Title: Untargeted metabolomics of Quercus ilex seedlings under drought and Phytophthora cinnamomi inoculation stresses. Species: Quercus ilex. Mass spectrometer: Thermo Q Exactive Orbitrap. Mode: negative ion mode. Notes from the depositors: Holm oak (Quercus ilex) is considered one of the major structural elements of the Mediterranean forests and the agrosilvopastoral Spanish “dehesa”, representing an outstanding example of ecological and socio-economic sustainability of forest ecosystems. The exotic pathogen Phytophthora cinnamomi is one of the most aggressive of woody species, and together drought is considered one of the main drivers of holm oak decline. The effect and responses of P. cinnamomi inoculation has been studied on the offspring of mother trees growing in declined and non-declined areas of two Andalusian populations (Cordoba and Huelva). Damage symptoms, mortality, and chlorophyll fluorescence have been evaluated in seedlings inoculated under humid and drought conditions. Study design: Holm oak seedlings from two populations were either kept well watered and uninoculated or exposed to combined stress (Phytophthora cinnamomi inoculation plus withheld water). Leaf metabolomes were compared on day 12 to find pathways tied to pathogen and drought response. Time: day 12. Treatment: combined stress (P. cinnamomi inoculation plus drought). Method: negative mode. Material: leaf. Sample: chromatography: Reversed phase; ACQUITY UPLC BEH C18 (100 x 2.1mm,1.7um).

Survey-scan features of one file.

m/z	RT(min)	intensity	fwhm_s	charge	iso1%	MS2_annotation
96.970	0.06	6.5e7	7	-	-
235.926	0.08	7.5e6	23	1	5
78.959	0.12	5.9e6	9	-	-
207.931	0.16	5.7e6	23	-	-
241.892	0.19	6.4e6	22	-	-
113.989	0.19	5.8e6	4	-	-
78.959	0.23	5.2e6	5	-	-
96.969	0.26	7.0e7	8	1	0
164.957	0.26	9.7e6	22	-	-
78.959	0.26	6.3e6	13	-	-
113.989	0.27	6.0e6	10	-	-
96.969	0.31	6.6e7	2	1	0
96.970	0.35	7.2e7	7	-	-
210.950	0.39	7.0e6	3	-	-
278.925	0.39	4.5e6	2	1	27
272.959	0.40	2.7e8	3	1	27
386.939	0.40	5.3e7	3	-	-
288.936	0.40	2.4e7	3	-	-
174.956	0.40	2.0e7	4	1	4
402.917	0.40	1.9e7	3	-	-
130.984	0.40	1.9e7	4	1	11
244.964	0.40	1.3e7	3	-	-
158.978	0.42	1.9e8	4	1	9
340.946	0.42	1.2e7	4	-	-
114.988	0.42	6.4e6	4	1	11
178.978	0.43	7.4e7	3	1	4
226.966	0.43	5.1e7	3	-	-
206.973	0.43	3.3e7	3	1	4
294.953	0.43	1.8e7	2	-	-
150.983	0.43	8.9e6	2	-	-
362.941	0.43	8.6e6	2	-	-
152.978	0.43	7.9e6	3	-	-
228.963	0.43	6.9e6	3	-	-
173.104	0.46	9.2e6	2	-	-
164.957	0.46	5.3e6	4	-	-
225.061	0.47	2.3e8	4	1	8
131.046	0.47	1.4e8	3	-	-
229.023	0.47	1.4e7	3	-	-
111.009	0.47	6.7e6	4	-	-
215.033	0.48	1.5e9	3	1	6
277.033	0.48	3.7e8	3	-	-	C6H14O10P-
96.960	0.48	2.1e8	2	-	-
195.051	0.48	2.0e8	2	-	-	C6H12O7 [M-H]-
96.969	0.48	1.0e8	2	-	-
209.030	0.48	7.7e7	2	-	-	Mucic acid, C6H10O8 [M-H]-
193.035	0.48	7.0e7	3	1	7
201.035	0.48	2.9e7	2	-	-
78.959	0.48	1.1e7	3	-	-
71.014	0.48	9.8e6	2	-	-
337.094	0.48	8.8e6	3	-	-
116.928	0.48	8.3e6	3	-	-
259.022	0.48	6.7e6	4	-	-
359.119	0.48	5.7e6	3	-	-
261.038	0.48	4.2e6	3	-	-
165.040	0.49	1.3e9	2	1	6	C5H9O6-
179.056	0.49	2.9e8	4	1	7
209.067	0.49	2.9e8	6	1	7	C7H13O7-
237.061	0.49	2.2e8	3	-	-	C8H13O8-
223.046	0.49	1.9e8	2	1	8	C7H11O8-
161.045	0.49	8.3e7	8	1	7
89.024	0.49	6.0e7	3	1	4
168.981	0.49	5.5e7	3	-	-
113.024	0.49	4.3e7	3	1	5
423.091	0.49	3.4e7	2	-	-
101.024	0.49	3.2e7	2	1	5
119.035	0.49	2.8e7	3	-	-
143.035	0.49	2.3e7	2	1	8
439.088	0.49	2.1e7	3	-	-
423.080	0.49	1.9e7	2	-	-
317.054	0.49	1.7e7	2	-	-
239.077	0.49	1.7e7	3	-	-
327.093	0.49	1.7e7	2	-	-
383.100	0.49	1.6e7	3	-	-
87.008	0.49	1.6e7	2	1	2
129.019	0.49	1.3e7	5	1	6
377.085	0.49	1.2e7	3	-	-
387.114	0.49	1.0e7	3	-	-
105.019	0.49	9.3e6	5	-	-
124.991	0.49	8.6e6	2	-	-
218.067	0.49	7.5e6	3	-	-
278.981	0.49	7.2e6	2	-	-
307.034	0.49	6.5e6	2	-	-
151.061	0.49	5.9e6	3	-	-
355.087	0.49	5.8e6	3	-	-
263.017	0.49	5.2e6	2	-	-
85.029	0.49	5.2e6	2	-	-
181.072	0.49	4.9e6	6	-	-
371.119	0.50	1.0e8	3	1	14	C13H23O12-
379.105	0.50	5.5e7	2	-	-
207.051	0.50	3.9e7	11	1	8
221.030	0.50	1.9e7	3	1	7
357.103	0.50	1.2e7	3	-	-
439.074	0.50	1.1e7	3	-	-
364.093	0.50	6.5e6	3	-	-
191.056	0.51	2.8e9	3	1	8
289.033	0.51	1.6e8	4	-	-
205.035	0.51	6.3e7	3	-	-	C7H9O7-
533.172	0.51	4.8e7	3	-	-
481.062	0.51	4.0e7	2	1	18	C20H17O14-
349.094	0.51	1.2e7	3	1	13
177.040	0.51	1.0e7	6	1	8
262.057	0.51	9.4e6	3	-	-
152.986	0.51	8.5e6	3	-	-
110.976	0.51	8.2e6	2	-	-
147.030	0.51	8.1e6	6	-	-
163.025	0.51	7.6e6	3	-	-
305.068	0.51	6.4e6	2	-	-
341.108	0.51	6.2e6	5	1	11
203.020	0.51	5.6e6	2	-	-
409.115	0.51	5.5e6	3	-	-
207.015	0.51	5.1e6	2	-	-
189.004	0.51	5.1e6	5	-	-
333.063	0.53	1.3e8	4	1	13
96.960	0.53	6.7e7	3	-	-
317.064	0.53	5.8e7	3	1	11
332.067	0.53	3.5e7	3	-	-
149.045	0.53	2.2e7	7	1	6
173.009	0.53	2.2e7	4	1	5	C6H5O6-
89.024	0.53	1.9e7	4	-	-
325.077	0.53	1.5e7	4	1	14
305.049	0.53	1.5e7	4	1	14
321.063	0.53	4.7e6	5	-	-
355.030	0.53	4.4e6	3	-	-
513.145	0.53	4.3e6	4	1	22
133.014	0.54	8.7e8	5	1	4	C4H5O5-
115.004	0.54	6.6e7	7	1	5	C4H3O4-
391.069	0.54	1.8e7	4	1	14
101.024	0.54	1.8e7	6	-	-
113.024	0.54	1.6e7	5	-	-
290.981	0.54	9.2e6	4	1	12
87.009	0.54	6.8e6	6	1	5
113.989	0.54	4.5e6	2	-	-
390.073	0.54	4.2e6	4	-	-
191.020	0.55	4.7e8	4	1	6
125.001	0.55	2.8e7	4	-	-
288.987	0.55	5.3e6	4	-	-
219.051	0.56	8.7e6	14	1	13	C8H11O7-
230.991	0.56	7.9e6	5	-	-
116.928	0.56	6.3e6	4	-	-
291.053	0.56	5.2e6	6	1	12
347.059	0.56	5.0e6	4	-	-
275.022	0.57	4.6e7	6	1	8
274.025	0.57	1.1e7	6	1	13
232.939	0.57	4.9e6	5	-	-
321.082	0.57	4.6e6	5	-	-	C12H17O10-
133.009	0.57	4.4e6	4	-	-
289.017	0.59	9.2e6	3	1	12
331.947	0.59	7.6e6	4	1	13
96.969	0.60	4.2e7	7	-	-
112.985	0.64	5.1e8	13	1	2
226.978	0.64	1.4e7	6	1	5	C4HF6O4-
163.061	0.64	1.2e7	10	1	6
210.962	0.64	4.2e6	17	-	-
96.969	0.69	5.5e7	12	-	-	H2O4P-
91.004	0.69	7.5e6	79	-	-
111.009	0.71	9.9e6	7	-	-	C5H3O3-
289.937	0.71	5.0e6	9	-	-
253.093	0.73	4.7e6	23	1	10
251.077	0.73	4.6e6	8	1	11	C9H15O8-
128.035	0.76	1.3e8	11	1	6
226.012	0.76	1.2e7	11	1	6	C5H9NO7P-
117.019	0.81	3.4e7	12	1	5
96.970	0.87	6.3e7	16	-	-	H2O4P-
78.959	0.87	5.5e6	4	-	-
116.928	0.88	1.2e7	22	-	-
194.946	0.88	1.0e7	107	-	-
176.936	0.88	4.2e6	66	-	-
78.959	0.96	5.5e6	16	-	-
116.928	1.07	1.3e7	55	-	-
169.014	1.08	5.1e7	17	1	7
283.007	1.08	1.1e7	18	1	10
113.989	1.08	5.4e6	10	-	-
96.970	1.11	6.0e7	14	-	-
133.050	1.20	5.8e6	5	1	6
78.959	1.20	4.9e6	6	-	-
133.050	1.33	5.8e6	10	-	-
113.989	1.33	5.3e6	8	-	-
78.959	1.33	4.8e6	9	-	-
550.031	1.37	6.5e6	19	-	-
96.970	1.39	5.7e7	3	-	-
96.970	1.45	5.9e7	7	-	-
78.959	1.45	4.9e6	4	-	-
78.959	1.52	4.9e6	3	-	-
113.989	1.53	5.4e6	25	-	-
96.970	1.56	5.8e7	11	-	-
96.970	1.71	5.8e7	7	-	-
78.959	1.79	4.2e6	5	-	-
343.067	1.91	5.5e7	23	1	16
686.065	1.91	6.8e6	29	2	68
341.051	1.91	4.4e6	27	1	16	C14H13O10-
441.044	1.92	1.4e7	26	1	16
78.959	1.92	4.5e6	7	-	-
91.004	2.03	5.8e6	15	-	-
113.989	2.05	5.2e6	10	-	-
78.959	2.05	4.5e6	2	-	-
96.970	2.06	5.8e7	21	-	-
235.926	2.06	5.7e6	151	-	-
116.928	2.12	1.1e7	52	-	-
91.004	2.12	6.3e6	43	-	-
113.989	2.12	6.2e6	5	-	-
96.970	2.13	5.9e7	9	-	-
78.959	2.13	5.1e6	12	-	-
207.931	2.18	4.1e6	152	-	-
113.989	2.20	6.0e6	5	-	-
96.970	2.24	5.6e7	7	-	-
113.989	2.32	6.1e6	30	-	-
78.959	2.32	4.7e6	6	-	-
466.028	2.39	1.6e7	7	2	46
96.970	2.44	5.0e7	13	-	-
783.068	2.51	1.0e7	7	1	35
391.031	2.51	5.5e6	7	2	39
343.067	2.61	1.0e7	7	1	14	C14H15O10-
527.065	2.68	1.3e7	5	2	52
153.019	2.70	4.9e6	7	1	8
305.067	2.76	2.3e7	7	1	15
113.989	2.77	5.5e6	6	-	-
403.043	2.77	4.3e6	7	1	17
421.135	2.81	6.5e6	7	1	18	C17H25O12-
593.130	2.87	5.6e6	24	1	33
113.989	2.92	5.2e6	7	-	-
78.959	2.96	4.5e6	11	-	-
96.970	3.02	5.4e7	15	-	-
78.959	3.02	4.8e6	11	-	-
116.928	3.04	1.2e7	28	-	-
164.957	3.04	7.9e6	153	-	-
113.989	3.04	5.6e6	17	-	-
325.056	3.10	4.7e6	12	1	14	C14H13O9-
96.970	3.19	4.4e7	22	-	-
147.066	3.22	6.9e6	8	1	8	C6H11O4-
451.146	3.23	6.6e6	7	1	19	C18H27O13-
325.056	3.30	5.4e6	5	1	16	C14H13O9-
301.056	3.31	6.2e6	5	1	14	C12H13O9-
633.073	3.31	5.1e6	4	1	28	C27H21O18-
746.094	3.31	5.0e6	3	2	74
686.065	3.34	1.1e7	4	2	69
153.056	3.34	9.3e6	7	1	9
156.067	3.34	4.3e6	9	1	7
610.060	3.40	4.4e6	3	2	63
783.068	3.44	1.6e7	5	1	38
391.031	3.44	9.9e6	4	2	38
117.056	3.47	2.2e7	4	1	5
469.005	3.47	5.0e6	7	1	25	C21H9O13-
435.093	3.49	9.3e6	6	1	21	C20H19O11-
751.151	3.49	5.9e6	4	1	41
602.063	3.51	1.2e8	4	2	62
463.088	3.51	7.3e6	7	1	23	C21H19O12-
633.073	3.51	6.7e6	7	1	31
651.051	3.52	9.3e6	4	2	61
613.053	3.52	6.7e6	4	2	59
514.038	3.66	5.7e6	4	2	49
746.094	3.66	5.1e6	10	2	80
433.077	3.67	5.3e6	6	1	19	C20H17O11-
479.083	3.67	4.2e6	6	1	26	C21H19O13-
96.970	3.69	2.8e7	3	-	-
153.019	3.72	9.8e6	3	1	8
203.083	3.72	4.6e6	4	1	12
91.004	3.73	5.8e6	76	-	-
96.970	3.74	3.2e7	3	-	-
429.104	3.74	6.0e6	6	1	19	C18H21O12-
577.136	3.77	8.5e7	13	1	32
675.112	3.77	9.5e6	13	1	35
96.970	3.81	3.5e7	13	-	-
137.024	3.81	6.6e6	4	1	8	C7H5O3-
113.989	3.81	5.3e6	9	-	-
164.957	3.81	5.3e6	29	-	-
285.062	3.84	1.6e7	5	1	14	C12H13O8-
447.114	3.84	1.1e7	5	1	20
865.198	3.84	6.1e6	8	1	50
603.572	3.88	4.6e6	4	2	43
161.082	3.91	1.2e7	3	1	7	C7H13O4-
602.063	3.99	5.1e7	6	2	63
651.051	3.99	5.0e6	7	2	67
613.053	3.99	4.8e6	7	2	58
300.109	3.99	4.2e6	4	1	16	C13H18NO7-
746.094	4.01	4.6e6	11	2	84
137.024	4.03	1.1e7	3	1	8	C7H5O3-
289.072	4.05	1.2e9	5	1	16
579.151	4.05	3.3e8	3	1	33	C30H27O12-
387.049	4.05	1.1e8	5	1	16
403.064	4.05	7.2e7	4	1	18
335.077	4.05	6.9e7	5	1	19
325.048	4.05	5.0e7	4	1	15
357.059	4.05	2.5e7	5	1	18
116.928	4.05	1.8e7	6	-	-
577.135	4.05	1.2e7	4	1	33
352.067	4.05	7.0e6	4	1	18
245.082	4.05	4.8e6	3	1	15
407.007	4.05	4.4e6	5	1	30
287.056	4.06	1.9e7	6	1	17	C15H11O6-
151.040	4.06	4.5e6	24	-	-	C8H7O3-
627.172	4.07	1.4e7	3	1	34	C31H31O14-
337.093	4.09	5.9e7	4	1	17	1,3,4-trihydroxy-5-[(E)-3-(4-hydroxyphenyl)prop-2-enoyl]oxycyclohexane-1-carboxylic acid, C16H18O8 [M-H]-
96.969	4.09	2.5e7	7	-	-
435.070	4.09	4.5e6	4	1	18	C16H20O12P-
425.145	4.10	4.3e6	3	1	21	C20H25O10-
96.970	4.14	3.0e7	5	-	-
405.050	4.16	7.3e6	3	1	16	C15H17O11S-
91.004	4.17	4.7e6	13	-	-
165.056	4.21	6.6e6	3	1	9
577.135	4.24	1.0e7	4	1	31
401.109	4.25	1.5e7	3	1	17	C17H21O11-
323.135	4.25	8.6e6	4	1	14	C13H23O9-
483.114	4.27	1.3e7	3	1	25	C21H23O13-
96.970	4.31	3.3e7	35	-	-
188.035	4.31	1.4e7	3	1	10	C10H6NO3-
164.957	4.31	6.0e6	18	-	-
348.130	4.31	5.9e6	4	1	16
113.989	4.31	5.8e6	13	-	-
91.004	4.31	5.5e6	54	-	-
417.104	4.35	1.2e7	4	1	17
369.082	4.35	8.9e6	4	1	18	C16H17O10-
285.134	4.36	2.3e7	3	1	14
177.019	4.36	6.2e6	3	1	9
453.104	4.39	2.0e7	4	1	21	C20H21O12-
729.146	4.42	1.2e7	4	1	43
443.192	4.43	2.5e7	4	1	22	C21H31O10-
113.989	4.45	5.7e6	8	-	-
179.035	4.46	5.6e6	3	1	9	C9H7O4-
437.109	4.47	8.6e6	4	1	20	C20H21O11-
483.114	4.50	5.2e6	3	1	22	C21H23O13-
384.145	4.51	4.2e6	3	1	21	C21H22NO6-
291.015	4.54	1.6e7	6	1	14
527.065	4.54	1.2e7	3	2	54
369.082	4.54	5.0e6	5	1	18	C16H17O10-
355.103	4.54	4.4e6	3	1	14	C16H19O9-
287.150	4.57	8.4e6	3	1	17
407.098	4.58	5.2e6	4	1	21	C19H19O10-
425.167	4.60	2.5e7	4	1	19	C17H29O12-
577.135	4.60	2.4e7	4	1	32
346.114	4.61	1.3e7	3	1	15	C14H20NO9-
337.093	4.63	5.6e6	4	1	16	4-P-Coumaroylquinic acid, C16H18O8 [M-H]-
161.082	4.64	5.6e7	3	1	8	C7H13O4-
541.213	4.64	4.3e6	3	1	23
305.070	4.65	2.8e7	3	1	13	C12H17O7S-
293.124	4.65	7.3e6	3	1	14	C12H21O8-
289.072	4.68	1.0e7	4	1	16
531.193	4.68	8.9e6	3	1	23	C20H35O16-
385.114	4.68	8.3e6	3	1	19	C17H21O10-
437.109	4.71	6.9e6	3	1	23	C20H21O11-
447.151	4.71	6.0e6	3	1	19
469.005	4.74	1.1e7	4	1	23
449.109	4.75	1.1e7	3	1	21
533.187	4.75	4.6e6	3	1	28	C23H33O14-
501.183	4.76	1.4e7	4	1	20	C19H33O15-
397.135	4.76	1.2e7	3	1	18	C15H25O12-
425.167	4.78	2.8e7	4	1	19	C17H29O12-
371.098	4.78	1.0e7	3	1	18	6-(3-benzoyloxy-2-hydroxypropoxy)-3,4,5-trihydroxyoxane-2-carboxylic acid, C16H20O10 [M-H]-
493.154	4.78	7.5e6	3	1	20
382.114	4.78	4.6e6	4	1	20	C17H20NO9-
379.161	4.78	4.3e6	4	1	22
323.134	4.81	8.9e6	3	1	14	C13H23O9-
96.970	4.82	2.8e7	3	-	-
179.071	4.83	2.4e7	4	1	11	C10H11O3-
261.134	4.83	6.6e6	4	1	14	C12H21O6-
523.145	4.85	6.8e6	3	1	22	C24H27O13-
337.093	4.86	9.9e6	4	1	18
513.172	4.86	6.9e6	3	1	25	C22H29N2O12-
447.151	4.87	8.9e6	4	1	22
407.098	4.87	5.9e6	3	1	22	C19H19O10-
521.203	4.87	5.6e6	3	1	30
209.082	4.87	5.3e6	4	1	13	C11H13O4-
627.229	4.89	7.2e6	3	1	31
96.970	4.92	2.6e7	4	-	-
327.108	4.93	6.5e7	4	1	16
515.198	4.93	7.3e6	4	1	22	C20H35O15-
395.096	4.93	5.7e6	4	1	15	C16H20NaO10-
397.135	4.94	1.2e7	3	1	17	C15H25O12-
521.202	4.94	8.6e6	3	1	29
465.122	4.94	8.1e6	3	1	19
113.989	4.94	6.2e6	29	-	-
287.056	4.96	1.2e7	4	1	18	C15H11O6-
116.928	4.98	1.1e7	37	-	-
131.071	5.00	2.9e8	2	1	0
132.075	5.00	1.8e7	4	1	3
199.059	5.00	1.5e7	7	1	8
285.132	5.00	6.3e6	3	1	13
251.030	5.00	5.0e6	4	1	8
229.048	5.00	4.5e6	4	1	7
181.087	5.04	1.8e7	3	1	10
463.052	5.07	2.2e7	3	1	21
517.265	5.08	1.8e7	3	1	30
201.113	5.08	1.7e7	3	1	11	C10H17O4-
261.134	5.08	5.9e6	3	-	-	C12H21O6-
391.103	5.08	4.3e6	3	1	22
431.192	5.09	1.8e8	3	1	22
499.180	5.09	5.0e7	3	1	23	C21H32NaO12-
483.164	5.09	1.4e7	4	1	21
421.163	5.09	9.0e6	3	1	20
451.124	5.11	7.0e6	3	1	21
163.040	5.12	3.0e7	4	1	9
366.119	5.12	8.8e6	3	1	18	C17H20NO8-
239.092	5.12	7.3e6	3	1	13	C12H15O5-
515.198	5.15	1.5e7	3	1	23	C20H35O15-
371.098	5.18	7.8e7	3	1	18
439.086	5.18	6.9e6	3	1	20
113.989	5.18	6.1e6	15	-	-
469.075	5.18	5.0e6	3	1	19	C16H22O14P-
225.113	5.22	7.8e6	4	1	14	C12H17O4-
433.114	5.22	5.5e6	3	1	22
385.114	5.24	1.5e7	4	1	18
